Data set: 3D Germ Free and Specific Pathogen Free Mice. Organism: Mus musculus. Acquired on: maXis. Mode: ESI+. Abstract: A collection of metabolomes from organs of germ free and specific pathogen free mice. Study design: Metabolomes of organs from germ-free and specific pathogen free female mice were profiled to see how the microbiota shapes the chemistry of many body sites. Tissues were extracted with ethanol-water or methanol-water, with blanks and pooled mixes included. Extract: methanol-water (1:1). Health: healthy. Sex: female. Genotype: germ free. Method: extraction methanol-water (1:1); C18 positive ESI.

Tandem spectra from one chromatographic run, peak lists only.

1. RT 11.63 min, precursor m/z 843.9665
M/Z	I(rel)
87.0817	1268
127.1688	985
145.1676	850
153.1978	715
169.0602	702
199.1614	715
203.2128	1201
295.2459	985
305.2759	958
323.3131	810
345.0159	715
360.9090	972
369.3049	1012
370.3449	769
499.4964	837
542.5613	864
577.7685	702
599.7559	1578
600.7773	702
607.2861	756
709.3660	1120
723.8034	1471
724.8049	2362
761.9399	945
762.9423	715
763.9634	1255
782.5121	796
782.9068	3955
783.9180	3818
784.0758	729
784.9216	1228
785.9417	796
786.0424	823
840.9059	3615
841.9019	2861
843.9637	9999

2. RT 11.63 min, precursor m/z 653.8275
M/Z	I(rel)
107.1163	926
119.1428	867
124.1400	912
150.1581	1091
161.1310	1016
163.1777	1046
190.1466	837
190.2042	1704
191.1816	822
192.2215	1285
207.1727	972
218.1873	852
219.2150	897
225.1745	1673
234.2130	956
236.2317	2391
236.2592	1271
243.1934	822
246.2178	807
262.2162	1300
264.2385	9999
265.2432	4111
282.2525	2900
289.0629	837
297.3370	777
355.3629	807
421.2914	897
421.4465	867
424.5134	942
454.4404	852
475.2426	777
544.5921	1659
546.6095	1943
588.7906	1121
651.8471	1046
653.8179	956

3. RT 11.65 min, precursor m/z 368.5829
M/Z	I(rel)
97.1114	9740
99.9036	5712
119.1033	7792
149.0836	8832
159.1880	4155
167.8056	6103
169.1062	6235
233.1939	8442
270.7405	9999
317.7341	4675
323.9164	5195
327.2996	5454
366.8852	5063

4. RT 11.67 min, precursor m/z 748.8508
M/Z	I(rel)
78.9105	687
87.0844	657
93.1140	657
95.1293	617
109.1482	1224
121.0238	856
123.1469	666
137.1225	706
164.0796	2030
187.1937	677
211.1545	617
235.2386	657
250.2862	637
251.1979	607
290.2543	617
361.4294	1075
389.4636	856
415.0893	637
441.4277	1055
462.4547	666
517.2327	637
603.7839	816
604.7922	1990
636.6781	786
666.2556	617
666.8091	2358
667.8122	1025
688.8018	2876
689.8087	1592
703.7779	617
707.7950	2308
709.7158	776
744.8524	1005
745.8586	1682
746.8190	2676
748.8535	9999

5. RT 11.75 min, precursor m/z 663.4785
M/Z	I(rel)
84.0338	992
117.0564	1276
123.1226	1113
148.9782	1316
151.0427	1032
203.1286	2125
225.0668	1882
226.0849	1113
228.0979	1153
235.0186	911
242.2824	1194
243.1822	1559
254.2035	1133
282.3140	1377
308.8132	1113
311.2984	972
361.1528	890
371.1552	1012
435.2664	1032
469.3692	1133
478.3436	890
495.2699	1073
510.8456	1133
549.3340	1235
550.3728	1396
551.3488	1417
553.3575	1153
571.2502	972
617.4881	992
625.4680	1113
659.4977	1356
659.6335	931
660.5107	1316
661.3954	972
661.4691	1882
663.4753	9999

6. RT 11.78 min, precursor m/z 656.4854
M/Z	I(rel)
90.9875	1284
131.0711	1166
176.0789	909
192.1452	889
194.1370	1205
226.9615	1265
249.0648	1127
255.0865	988
256.0939	1186
264.1333	1640
276.1404	1166
282.1316	1383
299.1316	1245
314.9933	1205
352.9062	1087
367.2088	1067
372.7069	1067
394.7286	988
403.3173	929
409.3157	909
416.2663	1008
431.1558	1205
452.9837	1047
461.2414	1106
515.3191	1008
544.3557	1660
546.3708	1522
546.4517	1008
547.3796	1778
590.4415	1067
608.4053	1186
622.4171	1383
653.4226	1363
653.9613	1067
654.4494	1127
656.4859	9999

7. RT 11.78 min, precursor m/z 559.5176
M/Z	I(rel)
158.9698	1743
194.1232	2263
196.8720	1376
207.1210	1284
215.1709	1345
225.1871	1254
225.9395	1345
226.9475	1499
287.0645	1743
288.9841	1712
311.2858	1682
321.1406	1437
326.7865	1560
367.7880	1406
372.1890	1345
405.9965	1590
411.2846	1315
427.9957	1590
469.3110	1651
478.7415	2202
512.3992	1284
513.3560	1560
514.3809	1284
515.3161	1193
516.3282	1987
529.1102	1590
539.7207	1712
548.2097	1467
556.4177	1345
557.3606	1284
557.4827	1437
559.5151	9999

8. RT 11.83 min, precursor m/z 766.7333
M/Z	I(rel)
97.0880	1268
101.0932	1377
147.0152	1811
164.0410	2373
175.1665	1305
177.1481	1105
184.1127	3859
185.1180	2700
190.9519	1123
201.1671	1160
203.2193	1322
218.1296	1123
237.1880	1449
265.3048	1395
267.1436	1069
287.3087	1268
292.1001	1160
312.2166	1214
312.2869	1160
342.3713	1775
393.0654	1069
421.3620	1214
436.3643	1340
496.4698	1214
552.0899	1105
604.6493	1069
625.6447	2282
627.6610	3134
628.6619	1123
628.7406	1485
697.6177	1340
762.6490	1286
762.7559	1232
763.6814	5019
764.6924	3078
766.7318	9999

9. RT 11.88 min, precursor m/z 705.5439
M/Z	I(rel)
87.0586	1616
98.1155	1490
176.1586	1717
184.0996	1566
200.1430	3359
215.1766	1843
229.1694	3308
230.1759	1817
233.2200	1540
247.8571	1566
258.1956	2096
260.8871	2121
261.2089	1540
295.8788	1717
303.9139	1666
314.3157	1616
337.2832	1590
339.3275	9999
340.3349	1919
365.3034	1919
371.2863	2070
392.2474	1817
443.3196	1692
481.3762	1515
533.3921	1540
539.4143	1894
554.9221	1566
562.5845	3789
603.4817	1540
627.3097	1540
647.1058	1692
649.4695	1515
686.5105	1666
702.6445	1793
703.4568	1666
703.6217	2298

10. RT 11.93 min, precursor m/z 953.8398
M/Z	I(rel)
115.1161	1717
116.1102	1694
163.1626	2297
200.1887	1623
203.1872	1114
233.2462	1299
323.2786	1160
342.2628	2065
378.3946	1345
391.4299	1114
397.4712	1461
415.3053	1577
417.3864	1207
471.3865	1600
541.6041	1299
563.3991	9999
563.4723	2274
564.4057	2367
565.4141	2993
566.4136	1183
619.4831	6962
620.4918	3154
621.4843	1230
675.5673	6611
675.6814	1252
676.5753	3200
711.4990	2436
712.4916	1996
729.5129	2483
731.0017	1183
731.5394	1949
731.6415	3806
732.6535	4245
733.6530	1996
785.8439	1391
941.9900	1647

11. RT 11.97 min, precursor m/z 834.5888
M/Z	I(rel)
98.9841	682
123.1155	500
124.0946	943
124.9991	716
149.9351	557
184.0733	9999
185.0791	1216
186.0752	602
207.9967	614
210.1138	625
221.0802	750
224.0650	568
234.1804	637
240.1005	591
252.1876	557
341.3074	579
355.0748	534
364.1722	489
373.0684	523
386.2837	523
389.3057	523
442.8704	568
446.4417	557
464.2222	579
649.5001	784
650.4276	545
651.5298	1954
652.5282	920
653.5306	738
708.4839	511
737.6191	523
774.4722	500
813.5726	648
815.3709	511
832.6498	716
834.5913	693

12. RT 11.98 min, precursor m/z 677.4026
M/Z	I(rel)
87.0429	1593
93.0729	1085
123.1155	1293
147.1080	1293
149.0698	1224
165.0915	878
178.0878	854
199.0911	1224
205.1130	808
239.0911	993
243.2867	947
269.2480	1085
283.2656	1247
291.2231	1085
327.2546	1271
378.1653	1039
402.2966	1385
422.2418	1271
433.2225	947
439.1926	1063
466.9931	1178
475.2773	1039
489.1010	1201
495.2485	1709
502.3384	901
531.4310	1063
627.6797	1178
631.4180	2009
631.5203	924
635.6583	831
653.7118	878
661.4702	1271
674.5403	831
675.4678	3325
675.6182	947
677.4020	9999

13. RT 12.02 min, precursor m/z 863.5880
M/Z	I(rel)
164.0094	749
184.0748	893
185.1319	835
191.1053	1081
207.9969	1499
209.0036	980
210.2599	850
249.2502	807
254.7377	908
265.1111	980
275.1473	1095
278.1887	1037
284.0015	807
293.1660	1095
293.1933	763
312.1179	1081
319.2131	879
323.0461	749
330.1806	1124
398.8312	922
417.2610	1066
427.1946	821
452.2949	763
575.4088	980
653.5605	1210
676.5256	807
782.5831	922
796.5402	1153
802.7417	1009
832.4103	922
859.4966	937
859.6012	1527
860.5438	1427
860.6139	1427
861.5687	2968
863.5876	9999

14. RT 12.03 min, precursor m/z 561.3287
M/Z	I(rel)
113.0973	1279
141.0893	1194
198.9977	810
251.0643	1066
282.2789	1258
294.2187	853
297.1652	1002
343.2200	1002
363.1636	853
371.1508	725
371.2504	917
377.2186	831
393.2612	810
393.3046	938
451.3526	1066
459.2887	768
474.1990	789
474.9828	1258
492.2761	917
495.5762	1300
500.3803	1023
501.3323	853
503.1990	1002
506.0613	1365
506.2581	1407
515.3190	2068
516.4394	1066
536.3553	810
553.2718	704
554.8486	938
557.3566	959
558.4365	938
558.4694	874
559.3831	6630
559.5231	2536
561.3306	9999

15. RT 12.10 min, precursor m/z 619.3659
M/Z	I(rel)
151.1531	1344
156.1376	1344
209.0476	1321
263.2525	1085
282.0710	991
314.3756	1556
315.0104	1462
334.2012	1203
347.3338	1226
365.3820	1250
373.2014	1108
379.2045	1037
382.9531	1132
390.2266	1769
391.0320	1108
400.9408	1014
408.3181	1155
414.2603	1132
458.2910	1203
510.5732	1085
536.9662	1462
545.0947	1061
552.8447	1415
559.3653	1037
565.4135	1132
571.5131	1179
573.3676	2099
573.4632	1155
574.8969	1273
583.3641	1273
586.4409	991
603.5178	1297
615.5909	991
616.5974	1650
617.3998	1368
619.3703	9999

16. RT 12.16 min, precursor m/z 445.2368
M/Z	I(rel)
82.9926	1531
90.9791	1470
98.9841	1714
110.0309	1142
125.0018	1224
143.0045	1041
154.0619	1327
168.0830	959
176.0668	918
180.1469	1000
193.1782	918
198.0910	1224
199.0349	1388
199.0728	1551
213.0253	1020
223.0069	959
226.1138	1592
299.1737	1592
311.1778	918
313.3275	1266
317.9008	939
328.2369	918
341.1959	2020
352.9330	918
353.2206	1020
357.1933	959
387.1905	918
397.2131	1081
399.2317	6083
399.3157	1020
400.2250	1020
407.0029	1041
434.9453	1000
443.2915	1000
443.3315	2265
445.2390	9999

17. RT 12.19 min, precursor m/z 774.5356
M/Z	I(rel)
107.0468	1604
114.0687	1930
164.0098	3584
173.1121	1478
175.1450	1354
203.1223	1704
222.1174	1528
229.1450	1578
233.1777	1528
263.7446	1754
264.1742	1904
282.0092	1504
285.1015	2256
349.2087	1854
385.2704	4411
387.2930	1278
392.2877	2780
393.3798	1428
413.3116	1304
415.3063	1680
454.2816	1404
456.7915	1478
583.0533	1804
628.5568	1328
629.5529	2832
630.5464	2206
635.5306	2531
636.5259	1654
637.5451	1354
680.4753	1354
731.4795	2180
732.5014	1904
761.1759	1454
772.5207	3108
772.5728	3859
774.5337	9999

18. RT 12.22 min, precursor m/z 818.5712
M/Z	I(rel)
106.9633	4450
115.0780	4194
120.9663	3935
126.0987	3484
148.1211	3935
157.1263	9677
164.0108	9999
176.1051	4257
184.0812	8647
203.1237	4194
206.1522	3999
215.1640	3420
229.1473	3935
246.9703	3484
394.2505	3872
407.2909	3613
493.2591	3613
554.3607	3872
656.5406	3806
673.5009	3742
677.5678	5805
677.6984	3872
678.5472	6772
697.4708	3547
712.9940	3935
724.5587	3484
750.5960	3999
756.5559	6000
762.5640	3999
812.4565	4450
814.5409	9936
815.5329	4775
815.5887	7162
816.1379	4323
816.9174	6450
818.5635	4838

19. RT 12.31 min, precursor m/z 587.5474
M/Z	I(rel)
47.9580	1118
115.0757	1055
131.0298	970
135.0004	992
148.9348	949
189.1339	1244
193.0910	1097
218.9158	865
219.1188	865
226.9469	1055
236.2121	970
237.0255	1182
283.2706	1244
294.1732	1118
314.0089	1055
317.0916	1055
319.1408	1076
393.0232	865
453.1178	949
459.4105	865
460.3227	970
503.3531	1244
517.0474	907
519.2510	928
519.3416	1076
523.1357	1308
529.4048	1012
531.3149	992
547.5288	992
548.3337	1097
555.2492	1202
565.3987	1118
585.4505	2279
585.5002	1772
585.5350	2636
587.5460	9999

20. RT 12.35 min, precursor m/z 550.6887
M/Z	I(rel)
66.9000	1339
115.0848	660
133.0988	715
136.0993	807
148.9593	826
164.0176	697
222.2096	826
222.9985	844
242.2043	1083
258.9879	679
261.2097	679
269.1014	771
287.1982	752
309.1641	1101
310.3537	881
313.2110	807
313.3376	1542
327.2261	881
334.3596	642
335.3710	642
350.2140	1009
379.2869	660
416.3134	789
416.3824	715
416.4148	752
419.0355	752
447.2904	771
454.3604	734
481.3656	917
511.3507	697
530.8956	1064
542.4270	1046
547.4418	660
548.0390	807
548.3974	789
550.6896	9999

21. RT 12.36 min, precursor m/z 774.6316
M/Z	I(rel)
121.1182	1761
146.0140	2013
149.1486	1824
162.1162	2013
164.0295	7328
173.1488	3081
174.9768	2170
205.2092	1855
216.9485	1761
245.2644	1981
247.0829	3364
267.1152	5659
268.1208	2358
281.6996	1918
285.1285	2988
305.2061	2013
341.2028	1792
380.3678	1824
385.3167	4904
386.3197	1761
453.3430	3208
463.2814	1855
481.3613	2546
607.0942	1824
633.5938	2546
638.6362	3049
645.6127	2422
663.4797	2013
664.4915	1824
713.5479	2737
717.6055	2988
731.5920	4560
732.5912	4182
733.5809	2170
771.6574	3144
772.6090	9999

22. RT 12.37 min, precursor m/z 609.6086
M/Z	I(rel)
80.8870	1113
88.0760	1576
103.0954	903
117.9994	1177
139.1195	966
143.0632	945
149.1112	1407
155.9242	945
213.2110	1155
213.8502	1030
299.1235	1218
305.2789	1092
328.8632	1240
336.2411	1197
356.4109	966
357.3047	924
369.3313	1681
371.2684	1092
396.4279	882
407.0516	840
423.1195	882
443.4125	1030
472.3897	924
507.3988	882
516.4945	882
565.7374	1113
589.0627	1428
601.3000	987
606.5866	882
607.5957	1071
609.6070	9999

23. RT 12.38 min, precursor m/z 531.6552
M/Z	I(rel)
91.0069	996
159.0278	1097
191.9611	793
196.9262	772
200.9276	955
215.1780	1178
226.0890	955
233.8645	854
260.7748	935
307.2621	1097
316.8959	874
334.9081	874
336.9049	1138
353.3136	894
379.9262	1199
381.9245	833
389.4210	1219
390.4260	813
424.9268	1118
441.5139	894
445.4202	1199
451.2632	894
463.3503	854
469.5464	1057
483.3942	1016
484.2820	1362
485.4859	1199
488.4869	955
488.5220	1219
492.9792	1077
528.6016	833
529.5035	1118
529.5815	3088
529.6315	894
529.6809	1016
531.6519	9999

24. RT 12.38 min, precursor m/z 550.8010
M/Z	I(rel)
91.0107	2235
124.0044	611
129.1125	820
145.1515	868
153.0995	788
183.2369	675
186.9587	756
190.1556	804
212.1180	1077
216.9841	707
217.0427	659
222.1839	852
231.1331	804
231.1754	948
245.1652	643
265.3311	771
271.1073	900
291.3147	643
313.2398	997
326.2688	691
368.9085	868
385.2850	675
401.4154	691
413.4988	675
427.3340	1029
491.1313	804
494.4016	627
495.5428	691
501.4778	611
504.5054	723
509.6225	820
512.5890	740
528.4233	771
531.4532	1110
550.8019	9999

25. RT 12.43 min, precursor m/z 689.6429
M/Z	I(rel)
117.1164	625
136.0017	572
181.9901	583
205.1871	561
210.1231	604
215.1148	678
218.9574	561
227.0007	604
241.1192	530
257.1201	519
298.8518	530
307.2546	498
335.2882	646
350.0818	731
424.2622	922
441.0546	699
465.3456	879
466.4183	678
467.2774	614
505.4268	530
511.5775	688
527.1490	498
551.9360	508
577.4944	3029
577.5552	551
577.9088	635
578.4979	1345
625.3858	604
631.4759	678
661.0293	530
671.7656	540
686.5975	699
687.5920	784
687.6501	805
687.7401	572
689.6422	9999

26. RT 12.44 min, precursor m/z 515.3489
M/Z	I(rel)
107.0795	1116
135.0364	1036
178.7965	996
187.9997	1095
192.0359	996
219.0879	796
228.2288	837
229.1998	897
244.0341	1175
256.1900	976
256.2615	1235
256.3014	1415
257.2630	1155
280.9615	897
283.0378	1116
283.2540	1095
313.2921	956
318.8475	897
329.1917	1235
333.0548	777
343.2163	936
353.2539	956
354.8136	1274
370.1327	1075
445.4630	1274
448.9984	956
453.8300	897
469.3117	1614
471.2635	1255
471.3757	916
477.3199	1255
489.4477	1155
512.5027	897
513.3353	1016
513.5002	1793
515.3506	9999

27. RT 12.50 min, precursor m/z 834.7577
M/Z	I(rel)
65.0641	630
96.9433	729
112.0468	803
149.1281	668
152.1586	754
157.1525	1125
159.1726	927
184.1082	9999
185.1104	1360
196.1647	951
208.0405	717
218.9663	853
231.1755	816
267.1434	1125
285.1507	680
288.7511	643
308.8725	878
394.3208	729
501.4035	668
513.3957	902
651.6516	1174
652.6586	840
652.7709	680
669.7740	1186
745.6263	643
747.6351	692
764.7734	828
768.7424	742
773.6605	1434
774.7260	643
775.6534	717
775.7088	668
806.0150	680
832.7361	1545
832.8203	1113
834.7677	2361

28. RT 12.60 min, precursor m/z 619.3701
M/Z	I(rel)
168.0749	1250
175.0945	1180
179.0729	1203
193.0813	949
216.9307	972
226.9464	1065
239.1499	1435
255.0590	1273
283.2692	1019
284.8137	926
293.2419	1088
298.9782	1088
318.9230	1111
338.3406	1019
348.9828	1042
350.9537	1505
351.0319	1019
383.2900	995
421.2307	926
451.2273	972
491.3122	1042
492.9968	995
505.3611	1296
516.3207	1319
524.8412	1250
559.5709	1203
574.3688	949
594.8942	1019
599.1490	1736
615.7772	1203
616.5519	1157
616.5909	1296
617.4041	1551
617.4691	1573
617.5666	1203
619.3751	9999

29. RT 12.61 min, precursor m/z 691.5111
M/Z	I(rel)
100.0895	219
123.0414	234
131.0936	227
203.1334	373
215.1560	353
216.9295	231
222.9700	219
241.0765	234
283.2639	227
307.2303	223
310.2866	234
355.3560	311
357.1531	227
363.0187	231
449.2440	223
465.2531	246
467.2604	522
467.3100	223
468.2636	396
505.3359	227
530.1204	234
564.7568	257
577.3755	1145
578.3691	353
578.4727	242
579.3881	1717
580.3883	231
581.9441	300
582.4573	231
620.4092	246
635.5176	223
638.6432	238
688.7862	223
689.4384	595
689.4936	2815
691.5112	9999

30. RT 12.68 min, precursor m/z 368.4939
M/Z	I(rel)
98.1213	1124
133.1063	1804
142.9684	1479
147.9167	1065
160.8221	1361
160.9987	1745
183.0918	1065
183.2194	2071
186.1062	1686
212.8698	2337
229.7901	1627
230.2936	1627
231.1815	1450
234.8504	1036
236.8012	1745
249.3123	1716
266.1909	1450
273.3021	1243
280.2175	1893
286.3205	1361
306.3236	1390
312.2462	2159
324.0144	1153
324.3880	9999
325.3897	1479
327.0273	1538
327.2359	1213
337.0178	1893
356.2255	1390
360.0479	1036
365.2534	1301

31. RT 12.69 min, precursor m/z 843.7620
M/Z	I(rel)
60.9151	1600
147.0101	1247
157.1549	1271
163.0331	2447
184.1020	1224
199.1721	1317
203.1732	1529
216.9587	1529
233.2186	1435
235.2130	1271
264.3188	1459
278.3338	1553
292.3497	1412
305.2112	1506
311.2949	1553
319.2654	1224
343.2876	1365
423.3503	1388
466.2298	1388
474.4128	1859
511.5638	1365
514.5809	1388
599.6229	1647
600.6240	1905
663.7899	1694
679.5505	1506
715.7476	1317
723.6367	1529
724.6088	2494
782.7154	4257
783.7146	1905
784.7208	2118
788.6801	2353
840.6995	4987
841.7009	3601
843.7625	9999

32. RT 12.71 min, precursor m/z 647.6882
M/Z	I(rel)
87.0793	3091
135.0617	1861
145.1442	1640
157.1859	2113
175.2087	2807
186.1974	1861
215.2327	2524
217.0137	1861
228.9146	2272
244.2678	3376
247.2850	1672
258.2659	1987
281.3100	1766
287.2973	1987
302.8355	2082
323.3036	1924
356.3539	3564
402.3652	1609
465.5480	1830
477.3462	1893
516.5415	1734
526.5626	1924
531.6894	1640
537.7398	1987
583.6274	1672
607.7535	1830
621.6594	1798
633.2785	1798
644.7042	2588
644.7443	1640
645.4547	1734
645.5773	2429
645.7949	4226
647.6933	9999

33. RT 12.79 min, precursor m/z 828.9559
M/Z	I(rel)
96.0827	3706
108.0072	5312
133.1464	4126
206.2061	3776
216.9896	4336
231.9980	4406
233.2515	4265
242.3030	3496
263.9722	3496
276.1880	3635
283.1721	4406
285.2012	4265
294.0624	3427
373.0935	5385
488.2708	3706
514.0295	4126
533.5673	3986
539.7897	3706
551.6608	4406
574.6678	4336
629.9926	3916
630.8228	7973
630.8850	4614
631.8298	9999
633.8391	4965
643.5280	4685
647.7057	4126
648.8326	7343
649.8314	8739
660.2128	4614
668.8657	5663
756.7889	6713
762.7368	4196
772.7740	5034
810.9357	4336
825.9355	6083

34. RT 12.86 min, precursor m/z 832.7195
M/Z	I(rel)
86.1026	935
87.0534	750
92.0092	701
109.1051	726
131.0437	787
184.0856	9999
185.0925	775
209.1773	1058
264.2878	4084
265.2906	1168
267.1072	1119
283.2808	701
285.1139	787
294.9893	799
309.1993	689
329.2681	713
448.7263	898
570.3802	812
585.2843	787
604.1076	713
611.8571	726
618.6642	713
619.6677	836
627.0560	750
630.6540	1832
631.6602	1698
648.6810	1439
649.5726	1070
649.6724	824
651.6845	1267
746.5846	726
772.5829	898
783.6375	886
810.7332	959
811.7688	1525
832.7188	8647

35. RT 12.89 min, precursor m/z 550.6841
M/Z	I(rel)
119.0215	858
155.0827	898
156.0894	778
163.0115	1197
172.1362	1277
173.0948	1018
197.1267	798
216.9464	998
239.0996	1058
270.9968	898
285.1372	778
295.1976	1078
298.3723	738
299.2314	839
303.1921	759
347.2074	978
357.1794	878
367.9481	1277
413.3173	839
417.2834	1177
423.0084	759
433.2420	998
433.3124	699
442.8531	679
464.2185	958
466.6974	839
469.0280	958
483.0503	938
484.9440	958
489.3184	1177
489.3580	998
505.9701	1457
532.6002	1018
547.3916	718
548.6854	998
550.6879	9999

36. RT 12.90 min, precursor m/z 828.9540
M/Z	I(rel)
157.1700	1542
247.3129	1745
249.2593	1224
267.1777	1361
285.1739	1202
321.3022	1520
372.0261	1542
403.2325	1293
410.9947	1542
438.5389	1610
461.4890	1632
471.9907	1428
574.6932	1224
578.9615	1224
585.3896	1202
593.5714	1315
618.8102	3991
625.1952	1338
630.8187	9999
631.1149	1247
631.8224	4082
632.8336	4035
633.8303	2268
648.8297	6347
648.9349	1315
649.8373	3198
650.8546	1361
698.7132	1520
743.8370	1361
746.7354	1428
756.7888	2946
757.7878	1837
772.7937	1632
773.7741	1610
810.9352	2517
811.9378	2788

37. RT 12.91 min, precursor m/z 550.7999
M/Z	I(rel)
91.0066	964
111.0762	1584
119.1226	1520
135.0456	1199
152.0308	835
159.0198	1199
177.0643	900
179.1578	900
215.0927	1092
221.0319	1178
225.2580	900
238.1948	771
279.0995	985
288.0517	835
288.3116	835
289.3387	1070
295.0379	1028
306.2687	1178
307.1113	792
345.1129	1113
356.3196	1371
369.3772	1070
372.2600	814
410.3944	1221
411.4180	900
417.2821	942
421.1655	835
435.3845	1049
437.3199	814
446.6994	942
448.4618	942
451.5152	900
503.4905	856
521.6656	942
550.8009	9999

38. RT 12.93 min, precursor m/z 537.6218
M/Z	I(rel)
80.9867	1167
102.1354	973
135.0694	1128
149.0442	973
169.1211	992
206.9768	759
251.1922	1148
273.0904	1012
292.9901	837
293.2726	875
309.3262	992
333.3259	875
336.9417	1128
340.2109	720
363.9513	973
372.3194	720
373.2408	875
375.3795	895
382.9639	739
399.1224	1284
408.3709	856
408.9521	701
420.4973	720
437.3671	992
471.5234	1012
471.9985	856
475.6859	1050
484.0046	798
499.4930	798
502.6129	720
508.0298	895
537.6221	9999

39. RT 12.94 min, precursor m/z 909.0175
M/Z	I(rel)
121.0200	1611
131.1424	1472
164.1040	1694
185.1964	2221
214.2073	2084
234.2631	1555
261.2808	2444
268.1190	1722
281.1230	1805
283.1376	4472
301.1527	1583
320.2188	1500
380.3393	1500
380.4273	1472
429.0739	1528
435.3279	1750
435.5063	1444
456.2872	1555
457.3773	1583
475.4301	1777
557.1455	1583
627.8208	1472
649.8096	1639
693.7260	1694
762.8253	1750
772.1629	1666
782.9026	1500
783.8935	2055
833.0125	2250
836.9664	1444
840.9152	1417
851.0372	9999
852.0386	3610
853.0471	3305
869.4178	1611
906.0096	2389

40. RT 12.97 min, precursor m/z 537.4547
M/Z	I(rel)
123.0573	235
165.1059	201
203.0612	275
241.0477	214
242.3024	292
256.2811	209
258.1078	279
265.1722	240
271.8893	235
281.3170	222
282.3065	619
283.3070	371
299.3402	222
325.8419	244
338.8366	201
369.1181	244
369.1869	318
369.2472	624
372.1914	231
381.8644	270
413.2228	205
421.2587	253
445.3274	253
453.1010	209
453.8376	331
466.4169	253
472.8445	235
473.3633	249
480.7882	244
490.5094	235
495.1167	235
516.9744	279
528.0757	214
535.3901	462
535.4885	205
537.4545	9999
